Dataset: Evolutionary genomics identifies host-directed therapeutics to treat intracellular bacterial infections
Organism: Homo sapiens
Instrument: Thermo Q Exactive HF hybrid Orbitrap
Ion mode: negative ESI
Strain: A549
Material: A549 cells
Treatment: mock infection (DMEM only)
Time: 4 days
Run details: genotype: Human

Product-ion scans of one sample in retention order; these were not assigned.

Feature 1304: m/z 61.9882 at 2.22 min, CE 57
61.988|100%

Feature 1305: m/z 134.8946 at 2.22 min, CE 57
134.895|100%
129.989|1%
99.926|19%
75.029|2%

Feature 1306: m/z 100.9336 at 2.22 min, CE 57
100.934|100%
97.070|22%

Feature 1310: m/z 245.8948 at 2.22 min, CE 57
245.895|32%
223.831|1%
199.902|14%
169.213|1%
167.884|1%
153.910|2%
121.919|1%
111.018|1%
106.887|1%
91.921|3%
63.993|1%
61.988|100%

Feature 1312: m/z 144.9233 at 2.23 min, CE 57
141.173|9%
115.921|100%
101.061|19%

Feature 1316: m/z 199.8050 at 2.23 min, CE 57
199.805|100%
164.836|82%
164.813|1%
162.875|1%
162.839|86%
61.988|3%

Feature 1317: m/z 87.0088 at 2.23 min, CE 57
87.008|100%
57.399|35%

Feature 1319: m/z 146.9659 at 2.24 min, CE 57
102.949|1%
61.988|100%

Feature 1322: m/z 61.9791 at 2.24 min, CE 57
61.988|100%

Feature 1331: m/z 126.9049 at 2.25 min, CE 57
126.928|1%
126.905|100%
126.875|1%

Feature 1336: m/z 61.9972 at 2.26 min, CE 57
61.988|100%

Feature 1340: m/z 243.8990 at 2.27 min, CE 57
243.899|44%
215.920|6%
213.917|2%
197.907|19%
151.915|2%
105.925|4%
105.918|1%
103.920|10%
89.926|2%
61.988|100%

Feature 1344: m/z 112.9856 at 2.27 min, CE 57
112.985|4%
68.996|100%

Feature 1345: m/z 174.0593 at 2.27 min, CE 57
174.060|99%
120.001|27%
116.928|36%
115.921|77%
99.926|100%
97.082|44%
95.967|28%
69.891|26%
66.054|25%

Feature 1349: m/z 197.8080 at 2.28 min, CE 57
197.808|80%
162.880|2%
162.839|100%
162.807|1%
160.842|37%
103.920|1%
97.060|1%
61.988|2%

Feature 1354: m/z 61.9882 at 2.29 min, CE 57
61.988|100%

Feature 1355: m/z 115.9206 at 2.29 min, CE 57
115.921|100%
99.926|75%
99.721|2%
99.321|2%
68.807|2%
56.507|2%

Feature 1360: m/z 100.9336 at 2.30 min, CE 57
100.933|100%
66.969|22%

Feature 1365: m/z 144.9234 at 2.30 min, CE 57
120.132|9%
115.921|100%
99.926|21%
98.040|10%
80.996|14%

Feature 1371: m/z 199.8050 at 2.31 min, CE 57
199.805|100%
175.164|1%
164.879|1%
164.836|75%
164.802|1%
162.881|1%
162.839|89%
162.806|1%
144.021|1%
61.988|1%

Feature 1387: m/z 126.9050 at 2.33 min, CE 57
126.905|100%
93.587|1%
68.659|1%

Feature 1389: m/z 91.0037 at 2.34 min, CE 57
59.183|100%

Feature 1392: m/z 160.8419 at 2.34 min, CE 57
160.842|100%
155.958|3%
120.990|4%
117.075|4%
116.929|9%
99.926|4%
83.992|3%

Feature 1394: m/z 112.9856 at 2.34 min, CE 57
112.986|3%
68.996|100%

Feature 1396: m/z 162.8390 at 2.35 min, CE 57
162.839|100%
118.992|19%
116.921|5%
92.996|12%
61.988|38%

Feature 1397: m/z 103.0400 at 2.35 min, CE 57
103.040|96%
57.034|100%

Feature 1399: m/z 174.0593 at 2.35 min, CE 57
174.060|100%
115.921|34%
99.926|36%
63.962|20%

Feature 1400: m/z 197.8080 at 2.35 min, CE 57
197.808|86%
162.881|1%
162.839|100%
162.807|2%
160.842|36%
97.060|1%
61.988|1%

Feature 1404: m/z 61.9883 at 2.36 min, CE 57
61.988|100%

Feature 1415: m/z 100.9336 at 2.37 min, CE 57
100.934|100%
65.979|29%
